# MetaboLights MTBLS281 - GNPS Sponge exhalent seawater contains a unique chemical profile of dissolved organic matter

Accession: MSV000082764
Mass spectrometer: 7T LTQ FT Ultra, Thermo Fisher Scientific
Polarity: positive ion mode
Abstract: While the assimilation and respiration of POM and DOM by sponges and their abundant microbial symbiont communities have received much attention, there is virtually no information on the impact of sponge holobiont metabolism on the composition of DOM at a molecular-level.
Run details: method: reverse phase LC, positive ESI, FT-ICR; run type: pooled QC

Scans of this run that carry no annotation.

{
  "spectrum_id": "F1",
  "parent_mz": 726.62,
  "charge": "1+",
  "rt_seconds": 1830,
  "mz": [265.086,324.170,348.071,355.202,375.187,380.427,404.179,405.201,406.008,430.902,432.102,445.415,448.935,449.939,454.012,458.996,515.308,548.302,589.986,595.160,602.426,603.908,610.813,611.374,630.116,638.246,646.152,667.374,668.652,682.401,683.494,690.207,694.097,694.659,708.236,709.559],
  "intensity": [16,5,5,6,7,22,7,10,12,38,100,20,9,12,5,7,8,11,6,9,20,8,6,12,5,7,5,9,7,37,7,9,6,8,27,10]
}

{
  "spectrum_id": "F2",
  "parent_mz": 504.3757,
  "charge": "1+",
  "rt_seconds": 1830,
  "mz": [194.028,294.190,330.069,335.090,343.091,345.198,359.039,380.277,381.221,383.049,393.842,409.180,413.124,419.409,423.162,428.187,430.193,432.674,435.049,436.218,441.737,444.392,445.280,458.317,459.238,460.323,461.280,462.400,468.279,471.975,474.291,477.370,486.235,487.163,488.335,489.258],
  "intensity": [29,10,11,9,8,16,13,8,9,16,13,18,11,10,14,9,21,9,9,16,9,30,39,9,12,51,32,17,15,15,10,11,86,100,68,21]
}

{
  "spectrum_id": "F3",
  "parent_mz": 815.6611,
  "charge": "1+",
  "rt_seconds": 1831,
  "mz": [300.984,359.128,377.072,394.257,406.435,433.160,435.119,439.242,460.414,464.246,465.199,505.188,505.702,509.951,517.008,519.490,520.154,538.126,551.985,605.718,646.623,653.096,679.194,683.387,725.400,729.507,735.169,746.831,755.153,757.179,757.697,773.515,774.995,779.037,797.563,799.477],
  "intensity": [12,7,8,14,22,11,8,9,7,11,10,13,7,9,7,13,14,15,9,24,7,11,15,25,46,10,9,10,17,100,61,52,25,8,50,13]
}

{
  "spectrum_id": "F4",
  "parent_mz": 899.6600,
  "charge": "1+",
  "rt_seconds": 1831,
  "mz": [387.328,409.360,415.195,442.319,449.381,458.197,489.113,491.214,496.072,501.051,509.250,561.432,576.475,603.471,619.295,672.801,685.012,722.999,732.833,796.198,807.112,814.289,816.950,830.752,837.578,839.612,846.502,853.235,855.281,862.455,863.531,880.895,881.494,890.435],
  "intensity": [35,12,12,28,13,17,12,12,25,57,7,36,42,51,7,78,40,19,32,11,26,8,16,19,44,31,44,29,22,19,35,71,31,100]
}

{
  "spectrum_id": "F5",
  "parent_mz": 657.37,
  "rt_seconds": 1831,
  "mz": [256.095,261.230,267.115,287.991,296.138,345.204,349.259,366.402,403.448,459.346,474.214,479.200,481.158,488.436,495.712,496.957,534.427,541.895,563.034,574.658,575.334,596.265,598.268,609.384,611.135,611.958,613.215,614.396,619.967,621.222,622.196,629.633,638.529,639.217,639.744,640.360],
  "intensity": [39,30,68,35,37,26,41,29,27,26,37,47,27,46,39,33,53,55,42,41,32,25,76,62,60,74,63,32,32,80,31,48,100,100,45,32]
}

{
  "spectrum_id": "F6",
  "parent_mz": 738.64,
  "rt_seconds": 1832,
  "mz": [256.067,266.996,325.235,333.209,342.304,348.198,359.215,384.285,387.030,390.306,399.093,403.162,404.271,407.975,428.406,431.112,457.338,476.926,506.458,506.965,507.509,535.217,539.297,551.264,554.278,568.552,576.955,602.967,624.213,634.389,639.336,677.047,682.390,710.673,720.288,721.064],
  "intensity": [23,21,23,32,27,20,28,23,27,26,24,32,39,66,57,20,44,43,52,29,28,33,32,33,22,28,21,58,28,41,28,29,52,24,100,81]
}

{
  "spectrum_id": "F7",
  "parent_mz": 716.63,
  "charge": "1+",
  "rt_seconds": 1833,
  "mz": [338.936,347.142,373.172,378.313,383.068,392.199,403.080,415.263,425.199,426.263,480.105,489.436,551.390,567.901,580.445,593.661,600.186,601.669,603.499,612.993,631.177,644.330,646.214,649.320,656.449,656.967,658.300,661.332,663.637,670.049,671.276,673.198,680.571,687.850,698.289,699.362],
  "intensity": [63,25,23,31,24,53,20,36,39,30,30,34,35,18,16,44,22,35,17,22,16,100,25,27,18,23,36,25,19,53,29,46,44,24,73,54]
}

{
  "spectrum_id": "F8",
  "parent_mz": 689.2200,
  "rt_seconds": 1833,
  "mz": [219.271,238.837,272.275,323.169,327.201,343.350,358.202,405.318,407.184,427.949,430.342,455.393,461.284,462.312,486.264,503.948,513.323,515.555,528.999,535.265,563.539,564.228,578.592,583.140,590.340,601.158,603.879,614.282,624.874,626.335,643.283,645.434,651.394,670.473,671.168,671.903],
  "intensity": [23,29,49,29,32,28,23,25,34,36,32,37,25,23,75,28,31,28,26,26,40,26,38,57,27,23,40,87,52,38,64,24,24,66,100,26]
}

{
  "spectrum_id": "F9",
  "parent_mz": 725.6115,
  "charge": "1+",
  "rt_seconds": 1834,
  "mz": [359.194,383.172,387.342,394.163,397.065,400.323,408.990,431.094,445.257,448.899,455.315,458.876,461.226,465.240,471.273,472.111,485.668,555.475,589.160,598.239,636.162,640.068,657.303,665.985,667.412,668.000,679.383,679.981,681.169,682.463,683.241,689.502,691.724,697.515,707.193,708.553],
  "intensity": [8,5,5,6,4,4,9,100,7,20,4,6,5,7,11,10,5,6,5,7,7,6,18,4,14,4,16,4,8,5,7,6,7,10,14,9]
}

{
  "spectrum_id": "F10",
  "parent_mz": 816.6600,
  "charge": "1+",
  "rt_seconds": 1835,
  "mz": [252.031,366.362,388.136,418.167,430.499,453.544,463.093,473.121,475.256,477.295,490.944,501.527,523.636,530.426,546.461,553.364,561.257,628.548,670.204,681.118,683.099,684.340,715.399,720.623,726.620,748.198,753.177,758.249,758.875,769.547,772.241,774.398,775.947,797.951,798.532,800.322],
  "intensity": [22,5,12,8,8,5,10,5,8,5,18,10,10,14,6,5,8,5,6,10,18,16,10,17,34,6,26,100,7,16,14,24,25,16,5,13]
}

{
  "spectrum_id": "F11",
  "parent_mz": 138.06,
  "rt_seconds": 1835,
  "mz": [55.893,69.048,69.968,82.067,94.873,95.932,96.963,108.877,109.970,111.069,120.042,121.033,122.968],
  "intensity": [17,13,16,13,7,16,100,3,84,72,2,29,4]
}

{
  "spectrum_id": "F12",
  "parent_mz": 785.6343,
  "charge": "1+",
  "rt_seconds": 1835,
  "mz": [385.315,389.243,390.365,393.038,396.440,397.167,398.158,408.205,430.375,449.403,450.221,451.425,453.018,457.415,459.403,464.324,481.426,496.165,529.140,542.033,559.703,571.500,605.233,608.234,683.025,699.251,701.112,705.474,725.322,737.448,738.909,741.392,743.475,747.221,767.465,768.337],
  "intensity": [24,22,12,16,44,34,22,16,26,18,25,13,30,23,16,29,26,16,21,25,14,14,46,24,54,16,16,18,73,12,16,100,47,35,41,25]
}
